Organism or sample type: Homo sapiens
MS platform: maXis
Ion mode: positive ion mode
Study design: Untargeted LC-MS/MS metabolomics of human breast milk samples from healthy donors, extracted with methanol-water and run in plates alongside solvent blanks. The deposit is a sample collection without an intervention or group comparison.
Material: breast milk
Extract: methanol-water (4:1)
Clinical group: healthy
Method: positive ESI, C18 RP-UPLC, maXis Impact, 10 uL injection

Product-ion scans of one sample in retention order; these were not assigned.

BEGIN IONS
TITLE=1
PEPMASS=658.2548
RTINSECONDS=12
126.0519 79
138.0541 492
139.0618 41
144.0664 63
168.0641 240
186.0778 369
187.0766 41
204.0856 999
205.0895 96
351.0737 50
366.1337 150
388.1092 84
462.1209 49
512.1958 42
526.6262 41
610.1740 56
END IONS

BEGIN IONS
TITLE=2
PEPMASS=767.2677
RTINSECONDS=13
138.0544 174
168.0647 91
186.0739 59
204.0867 172
256.0802 88
261.0276 226
264.0807 47
279.0386 451
297.0495 49
307.0375 76
321.0479 567
345.1035 132
354.1064 496
355.1031 60
365.0990 63
366.1401 88
388.1090 92
393.0710 165
427.0774 521
427.1358 416
428.0822 80
428.1388 122
483.1024 999
484.1089 88
603.1450 280
604.1495 87
610.1964 49
730.2363 49
END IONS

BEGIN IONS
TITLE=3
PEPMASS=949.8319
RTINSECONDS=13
168.0646 90
204.0867 163
227.0382 44
305.0686 94
314.0762 72
362.0965 418
365.1065 253
366.1148 219
367.1449 59
383.0992 80
435.1270 999
436.1271 164
437.1343 66
439.1434 207
440.1476 47
512.1978 49
527.1207 44
606.1857 170
606.6760 88
609.6987 200
610.2025 91
777.7619 43
778.2672 44
END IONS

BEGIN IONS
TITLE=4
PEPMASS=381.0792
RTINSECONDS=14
91.0366 22
174.0412 22
305.0889 22
366.1260 18
381.0800 999
END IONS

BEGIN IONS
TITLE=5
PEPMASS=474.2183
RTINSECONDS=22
86.0974 337
132.1017 999
133.1060 106
145.0479 54
163.0613 88
END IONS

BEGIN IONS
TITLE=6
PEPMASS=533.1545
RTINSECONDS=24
182.0332 286
191.0391 395
200.0455 258
242.0550 54
261.0260 48
263.0603 374
272.0660 382
279.0392 104
281.0709 269
321.0492 102
323.0839 44
344.0832 132
353.0917 358
362.0959 999
363.0638 60
363.0977 67
381.0680 46
END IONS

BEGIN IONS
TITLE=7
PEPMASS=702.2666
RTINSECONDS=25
127.0390 51
145.0499 151
163.0600 456
164.0648 46
272.0643 69
281.0688 54
325.1121 178
343.1219 57
353.0902 131
362.0967 999
363.0980 65
365.1059 214
END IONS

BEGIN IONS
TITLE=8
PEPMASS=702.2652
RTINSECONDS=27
127.0388 43
145.0496 175
163.0603 524
272.0642 110
281.0688 81
325.1138 209
326.1153 41
343.1227 56
353.0913 166
362.0966 999
363.0992 61
365.1061 238
END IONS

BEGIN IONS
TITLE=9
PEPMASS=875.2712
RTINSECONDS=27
362.0973 999
363.0993 98
533.1527 111
533.6562 52
END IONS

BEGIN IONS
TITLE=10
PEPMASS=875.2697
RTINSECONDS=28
353.0917 47
362.0968 999
363.0977 90
533.1533 125
533.6571 46
END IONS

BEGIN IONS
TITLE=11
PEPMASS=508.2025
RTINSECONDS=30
103.0551 62
120.0807 999
121.0841 114
131.0487 49
149.0582 89
163.0588 49
166.0861 717
167.0909 47
365.1095 88
END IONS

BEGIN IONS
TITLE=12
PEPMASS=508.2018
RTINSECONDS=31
120.0815 999
121.0850 67
129.0555 41
166.0865 547
191.0366 43
365.1053 156
END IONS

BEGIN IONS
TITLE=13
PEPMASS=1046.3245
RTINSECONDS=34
163.0602 93
325.1140 68
343.1266 63
362.0982 999
363.1015 99
365.1068 176
533.1555 589
533.6548 218
END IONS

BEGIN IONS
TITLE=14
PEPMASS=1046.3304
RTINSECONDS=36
163.0593 78
343.1282 65
362.0965 999
363.0981 120
365.1046 267
533.1523 307
533.6556 242
534.1528 44
END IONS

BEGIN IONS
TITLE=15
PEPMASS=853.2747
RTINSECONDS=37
168.0646 73
186.0770 47
204.0875 437
365.1044 171
366.1374 109
508.1529 78
511.1624 999
512.1731 155
513.1763 68
END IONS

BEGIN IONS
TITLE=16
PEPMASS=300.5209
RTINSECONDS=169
110.0679 46
112.0938 54
115.0854 175
127.0916 47
129.1061 92
130.0893 120
138.0663 174
155.0801 92
169.1347 126
172.1113 49
185.1687 85
197.1033 999
198.1060 84
203.0104 49
211.1531 45
214.1298 505
215.1379 116
260.1941 41
285.2017 171
286.2019 51
END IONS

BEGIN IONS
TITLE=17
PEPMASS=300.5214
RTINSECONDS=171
112.0896 53
115.0869 77
129.1006 81
130.0843 73
138.0641 96
155.0822 97
169.1320 181
180.0772 73
185.1043 95
197.1030 999
198.1087 51
214.1304 373
215.1297 89
260.1967 103
285.2041 196
286.2099 42
END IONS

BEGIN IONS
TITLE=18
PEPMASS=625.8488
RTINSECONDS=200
129.1013 42
291.9340 53
477.9944 46
479.0006 66
540.0045 103
541.0128 114
559.0170 47
588.0217 43
622.0307 508
623.0312 999
624.0335 214
END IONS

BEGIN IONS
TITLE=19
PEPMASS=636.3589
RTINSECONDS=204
110.0726 453
181.0979 255
183.1473 322
205.1175 313
208.1102 204
209.0909 243
211.1440 241
252.1091 299
294.1815 367
321.1957 145
322.1757 262
325.1902 170
334.1878 199
363.2058 416
392.2284 180
393.2192 215
415.2611 150
420.2297 999
420.7284 541
448.2287 424
468.7570 143
469.2582 158
511.2996 158
519.2700 227
588.3486 411
589.3449 160
627.3438 213
627.8624 276
END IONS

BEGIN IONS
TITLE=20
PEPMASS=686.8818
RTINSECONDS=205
110.0708 267
119.0820 565
183.1479 601
195.0748 514
202.1183 190
205.1195 232
211.1445 416
212.1469 118
230.1136 999
252.1094 337
282.1797 492
334.1856 129
365.2043 341
379.1750 143
379.2327 132
413.7312 355
414.2325 251
415.2504 241
448.2310 500
449.2319 182
456.2786 216
470.2720 163
519.2682 193
572.3288 408
572.8310 310
573.3322 109
615.3621 185
666.3525 136
END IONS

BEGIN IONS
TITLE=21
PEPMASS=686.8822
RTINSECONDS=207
110.0722 224
119.0816 520
183.1499 793
195.0765 417
202.1196 168
211.1467 613
212.1039 141
212.1465 153
230.1143 999
252.1082 395
253.1119 137
265.1276 130
282.1788 359
334.1859 203
365.2066 315
365.7077 133
379.1710 149
405.2225 140
413.7299 275
414.2290 135
448.2321 255
456.2793 182
513.7894 140
519.2656 164
572.3293 398
572.8283 171
587.3677 150
615.3615 257
END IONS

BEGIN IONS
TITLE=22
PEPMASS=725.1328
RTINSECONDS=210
157.1058 48
183.1146 45
183.1481 64
184.1532 44
229.1557 999
230.1570 58
379.2037 53
538.9965 40
END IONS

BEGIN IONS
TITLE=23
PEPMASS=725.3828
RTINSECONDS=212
102.0591 77
115.0899 43
129.0984 64
157.1103 156
183.1577 63
184.0996 46
211.1400 60
229.1541 999
246.1311 44
271.1999 43
275.1287 46
307.0605 47
353.7337 52
395.8804 53
421.2509 52
432.2948 46
471.0260 64
476.2674 50
483.2646 56
550.3268 92
557.9310 45
567.0022 43
577.3116 58
626.8718 50
670.5662 53
709.7158 55
715.7264 63
716.4109 46
END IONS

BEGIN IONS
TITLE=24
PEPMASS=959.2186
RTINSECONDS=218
183.1501 200
189.1238 144
211.1423 254
286.1750 999
287.1776 271
385.2504 72
858.3961 45
END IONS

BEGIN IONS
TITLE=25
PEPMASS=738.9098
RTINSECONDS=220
129.1040 254
147.1099 180
169.1351 128
183.1510 371
198.1271 285
209.1273 112
211.1452 935
226.1199 719
226.1530 178
227.1017 230
244.1634 999
245.1702 113
292.2031 125
310.2105 232
340.1822 353
343.2335 130
452.2104 128
471.2226 129
472.2735 158
575.8035 125
584.3074 522
584.8091 306
585.3010 194
600.2730 266
601.2666 127
699.3496 215
700.3414 149
738.9065 986
END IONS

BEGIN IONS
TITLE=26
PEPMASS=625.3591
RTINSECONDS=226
477.9936 45
540.0021 129
622.0268 999
623.0303 314
END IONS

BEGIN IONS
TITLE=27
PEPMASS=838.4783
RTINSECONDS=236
169.1315 394
171.1477 390
197.1294 360
198.1237 180
199.1166 93
199.1429 999
200.1490 106
226.1202 479
227.1083 214
244.1649 444
296.1974 221
310.2129 233
312.2242 202
338.2045 149
340.1856 96
343.2286 147
409.2823 256
471.2272 109
584.3005 368
584.8059 220
585.3041 194
600.2663 101
682.3644 433
682.8648 206
683.3648 272
683.8561 100
738.9083 130
739.9390 112
END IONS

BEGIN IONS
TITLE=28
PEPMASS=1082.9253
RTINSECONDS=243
169.1336 562
197.1296 793
228.1352 777
230.1161 612
280.1656 464
282.1803 505
298.1758 754
415.2577 670
426.2355 758
448.2343 570
485.2360 734
572.3289 699
577.3035 558
598.3188 515
711.4102 948
729.3969 654
743.9348 509
784.9405 951
785.4462 734
839.4473 572
839.9451 643
840.4515 461
862.4780 789
863.4717 483
933.5105 557
1052.0624 582
1052.5635 720
1082.9241 999
END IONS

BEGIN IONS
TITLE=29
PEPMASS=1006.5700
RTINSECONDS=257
147.0766 78
226.1149 123
233.1273 51
244.1304 999
245.1294 93
323.1714 162
354.1770 69
407.1956 91
504.2440 308
505.2463 109
533.3071 51
552.3087 57
889.5302 43
890.0229 53
906.4864 45
1003.5306 42
END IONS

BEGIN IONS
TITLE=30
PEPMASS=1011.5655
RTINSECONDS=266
169.0950 303
169.1309 201
183.1488 194
205.0975 208
211.1449 292
213.1600 151
226.1166 999
227.1049 192
268.1648 455
318.1834 340
340.1662 283
367.2374 327
410.2401 409
425.2517 172
453.2442 186
566.3267 382
572.3177 189
578.3216 166
622.3773 210
692.3572 155
770.4181 309
776.4706 318
780.9542 151
781.4485 201
829.9832 315
886.5334 160
889.5583 204
925.4794 160
END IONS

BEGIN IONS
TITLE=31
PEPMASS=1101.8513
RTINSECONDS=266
84.0387 101
126.0572 130
138.0548 451
139.0583 126
143.1149 122
144.0612 103
168.0592 116
169.1337 133
186.0763 940
197.1272 182
204.0868 999
205.0874 184
311.2114 105
325.1835 327
326.1915 162
366.1361 843
367.1414 229
367.2439 110
396.2265 312
415.2477 104
448.2317 115
509.3059 214
666.3552 139
784.9341 166
792.5024 128
862.4796 157
866.4733 126
1067.4331 103
END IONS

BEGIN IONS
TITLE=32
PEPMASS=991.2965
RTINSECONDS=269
136.0740 281
143.1182 293
169.1331 728
183.1480 349
197.1281 617
205.1187 293
211.1424 400
280.1656 513
282.1794 284
298.1765 414
315.2034 343
325.1848 999
365.2057 280
396.2258 497
408.2238 340
426.2337 556
448.2336 377
456.2724 280
509.3077 783
522.7917 299
523.2935 352
572.3247 463
572.8273 299
608.3787 323
622.3900 406
729.3995 414
763.4080 565
949.0209 337
END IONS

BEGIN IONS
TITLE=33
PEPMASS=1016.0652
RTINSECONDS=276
136.0773 226
169.1337 935
183.1493 236
197.1299 470
205.1166 421
211.1451 361
226.1196 348
252.1077 431
268.1630 204
280.1634 236
298.1743 290
313.1849 235
325.1862 999
365.2036 347
396.2245 595
405.2263 195
448.2335 369
509.3120 380
566.3289 269
572.3254 319
622.3939 205
729.4095 335
784.9328 197
862.4786 444
863.4772 217
973.5430 321
973.7758 255
974.0276 224
END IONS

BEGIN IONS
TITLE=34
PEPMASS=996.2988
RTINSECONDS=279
136.0750 168
169.0978 252
183.1494 304
198.1255 231
211.1447 471
217.1353 210
226.1187 999
245.1302 284
268.1662 378
282.1800 241
318.1470 180
340.1619 265
344.1966 153
367.2349 256
410.2380 420
437.2193 177
453.2447 340
465.2156 147
473.2383 287
480.3191 158
566.3305 207
578.3011 181
677.3961 214
692.3701 201
776.4709 158
889.5493 157
924.9952 219
925.4919 160
END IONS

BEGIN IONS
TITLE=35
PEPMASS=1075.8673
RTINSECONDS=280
86.0934 56
120.0857 48
136.0758 94
183.1500 181
185.1642 76
187.1065 47
198.1287 69
211.1451 113
213.1564 164
215.1394 999
216.1400 97
226.1184 158
310.2120 118
324.2285 61
354.1750 107
378.2052 159
379.2060 60
396.2281 49
423.2959 102
453.2479 95
464.2254 52
552.3206 103
619.8229 50
691.3464 61
740.3805 64
854.4206 63
875.5285 55
955.4974 47
END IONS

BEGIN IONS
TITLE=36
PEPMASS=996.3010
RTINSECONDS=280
115.0856 284
136.0763 264
169.0985 247
169.1324 170
183.1508 656
198.1229 343
211.1439 596
217.1359 162
226.1184 999
227.1137 206
233.1273 210
245.1300 205
261.1222 156
268.1658 351
340.1642 381
344.1989 230
367.2361 225
410.2396 449
436.2497 170
453.2419 215
465.2139 196
473.2422 280
480.3195 165
566.3260 287
578.2997 313
873.1663 195
889.5465 175
925.4839 183
END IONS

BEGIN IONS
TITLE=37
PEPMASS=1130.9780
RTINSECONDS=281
169.1314 231
183.1496 692
197.1281 315
211.1428 450
212.1491 213
213.1584 198
215.1381 999
226.1200 288
268.1672 209
280.1659 302
282.1813 407
286.1726 214
298.1742 245
310.2117 192
325.1886 319
340.1757 204
354.1759 310
408.2193 175
423.2975 227
426.2344 268
448.2282 144
453.2466 190
496.3100 231
552.3192 171
707.4015 145
785.4406 164
862.4802 275
863.4747 159
END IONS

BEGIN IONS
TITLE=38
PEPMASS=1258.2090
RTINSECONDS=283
169.0964 327
183.1496 640
198.1255 270
211.1429 516
226.1181 809
227.1025 270
233.1277 318
268.1640 586
282.1854 351
318.1451 541
340.1625 364
367.2366 611
410.2387 869
422.2379 299
437.2180 601
453.2476 263
465.2140 349
473.2378 462
480.3141 474
566.3323 465
578.2946 571
776.4686 267
973.5070 436
974.0015 388
975.5609 313
1071.5609 750
1072.0587 999
1072.5549 468
END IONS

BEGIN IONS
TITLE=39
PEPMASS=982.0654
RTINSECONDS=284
115.0871 195
136.0754 251
169.0958 185
183.1491 624
198.1246 294
211.1442 468
217.1349 208
226.1191 999
227.1205 221
245.1274 298
268.1631 234
282.1827 172
318.1459 220
324.2281 166
340.1628 411
344.1940 295
367.2319 201
410.2373 308
453.2464 320
473.2429 384
566.3259 228
578.2930 262
649.3385 142
677.3987 159
776.4633 158
817.1404 162
973.5013 291
974.0067 191
END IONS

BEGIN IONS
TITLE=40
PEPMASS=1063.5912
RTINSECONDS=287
183.1510 46
198.1240 138
211.1438 72
226.1193 476
230.1132 57
248.1264 59
257.1247 45
323.1693 67
324.2294 44
327.1671 77
345.1779 999
346.1808 197
436.2551 211
437.2642 46
555.3140 114
598.3058 40
697.3646 79
698.3666 42
780.4249 91
936.4766 40
END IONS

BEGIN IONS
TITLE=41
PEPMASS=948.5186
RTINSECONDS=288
110.0698 194
115.0863 151
116.0715 203
129.1039 216
136.0740 182
157.0981 184
183.1475 413
185.0937 449
197.1286 180
199.1110 153
211.1440 396
223.1547 180
226.1202 840
242.1168 240
245.1273 178
268.1289 999
286.1391 706
287.1447 240
326.1994 247
339.1988 158
371.2289 305
381.2140 556
382.2150 172
392.1911 150
399.2221 465
453.2475 215
507.2213 405
948.5187 640
END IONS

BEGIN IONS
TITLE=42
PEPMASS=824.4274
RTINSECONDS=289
101.0730 191
120.0805 287
136.0779 197
169.0952 354
183.1492 829
198.1271 364
199.1139 182
211.1438 696
217.1317 239
226.1180 999
227.1046 294
233.1277 196
245.1295 377
261.1227 182
268.1627 524
318.1439 187
324.2245 172
340.1837 247
367.2347 369
410.2402 350
437.2137 260
453.2458 320
465.2064 183
473.2411 286
578.2897 202
677.3932 184
712.4127 183
740.4266 213
END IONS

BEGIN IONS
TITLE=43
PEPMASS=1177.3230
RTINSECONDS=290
169.0963 296
169.1330 257
183.1493 462
211.1440 574
217.1384 250
226.1171 999
227.1217 264
233.1255 228
245.1247 385
268.1675 517
310.2058 191
312.2246 258
313.1833 209
318.1425 226
340.1573 239
367.2323 402
410.2409 447
436.2594 442
437.2173 337
453.2418 266
465.2104 302
473.2364 459
566.3300 467
578.2996 225
974.0028 316
1071.5552 545
1072.0618 325
1072.5828 200
END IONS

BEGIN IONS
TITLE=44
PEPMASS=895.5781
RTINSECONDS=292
136.0745 234
169.0959 143
183.1490 325
198.1227 342
211.1446 437
217.1340 301
226.1183 999
227.1055 169
233.1254 152
244.1641 253
245.1305 229
261.1230 189
268.1649 450
318.1422 179
324.2247 154
340.1637 351
367.2320 202
410.2387 312
437.2193 147
452.2163 157
453.2440 147
465.2102 148
473.2350 309
566.3345 146
578.2933 261
584.2994 169
584.8097 171
600.2695 152
END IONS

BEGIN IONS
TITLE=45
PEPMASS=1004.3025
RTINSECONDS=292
86.0953 145
169.0946 163
183.1495 358
184.1516 155
198.1240 230
211.1415 528
215.1399 268
226.1192 999
228.1298 145
245.1284 300
268.1659 256
282.1769 164
310.2142 142
318.1414 158
324.2290 156
328.1469 142
340.1642 204
345.1773 726
346.1842 175
367.2344 141
410.2403 141
436.2555 247
437.2541 192
473.2328 225
480.3119 165
555.3085 151
780.4259 234
889.5499 209
END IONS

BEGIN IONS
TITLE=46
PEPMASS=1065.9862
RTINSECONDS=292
169.0984 174
169.1317 179
183.1496 538
211.1430 423
217.1346 330
226.1187 999
244.1642 320
245.1264 362
268.1689 191
340.1635 463
344.2004 227
367.2334 273
410.2393 386
411.2438 170
437.2177 222
453.2451 353
465.2155 193
473.2457 253
480.3162 190
566.3314 261
578.3025 231
584.3123 271
584.8011 241
600.2643 181
636.3107 176
682.3612 274
776.4653 199
889.5443 246
END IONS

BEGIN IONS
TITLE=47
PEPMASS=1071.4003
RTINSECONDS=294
110.0717 185
115.0886 151
183.1474 520
198.1230 247
211.1455 847
212.1467 255
217.1302 226
226.1170 999
226.1530 237
244.1659 310
245.1291 292
261.1217 198
318.1496 189
324.2245 181
340.1807 151
344.1968 229
365.2332 155
436.2529 310
453.2419 219
460.2169 142
465.2187 169
473.2384 529
480.3175 166
578.2946 142
584.3015 536
584.8087 169
636.2987 198
682.3704 158
END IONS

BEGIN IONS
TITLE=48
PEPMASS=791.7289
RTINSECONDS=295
110.0722 152
129.1006 155
183.1492 296
197.1263 84
198.1241 167
211.1429 272
217.1343 124
226.1187 999
230.1140 106
245.1289 126
248.1263 143
268.1292 83
294.1785 79
323.1726 104
327.1661 111
339.2034 113
341.1484 81
345.1779 538
346.1781 137
408.2564 92
436.2554 137
444.2349 112
507.2212 141
555.3161 86
598.2990 124
640.3743 250
697.3739 114
753.4413 130
END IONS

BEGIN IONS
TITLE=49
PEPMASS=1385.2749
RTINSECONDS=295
136.0762 68
138.0522 80
183.1491 75
198.1249 113
204.0862 119
211.1462 59
226.1194 400
245.1304 80
323.1697 89
324.2357 121
327.1635 129
342.1822 59
345.1771 999
346.1825 123
366.1370 86
368.2305 60
408.2592 111
414.2378 67
422.2368 91
436.2522 298
437.2614 70
511.2829 79
555.3192 135
624.3661 79
640.8694 88
780.4294 157
781.4553 83
1385.2626 161
END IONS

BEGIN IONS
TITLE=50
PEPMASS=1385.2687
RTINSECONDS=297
115.0877 122
169.0940 151
183.1498 452
197.1279 125
204.0843 232
211.1460 345
226.1199 999
226.1532 132
227.1205 124
245.1269 176
323.1753 219
327.1648 226
340.1794 123
345.1764 362
366.1382 180
367.2327 169
410.2391 147
436.2560 356
437.2525 139
453.2414 216
470.2404 172
480.3135 132
488.2895 124
511.2838 198
566.3246 141
598.2932 160
624.3664 238
1059.6174 150
END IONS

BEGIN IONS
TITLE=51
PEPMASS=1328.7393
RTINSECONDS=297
169.0966 166
169.1331 107
183.1493 318
184.1524 98
198.1225 132
204.0894 108
211.1442 249
226.1171 999
245.1292 160
268.1667 175
282.1794 162
309.1558 135
318.1427 105
323.1693 202
327.1680 179
339.2033 105
341.1784 122
354.1757 140
367.2352 181
410.2400 281
436.2555 422
440.2480 111
453.2452 120
470.2525 116
473.2416 140
511.2830 122
636.3044 127
1143.6504 138
END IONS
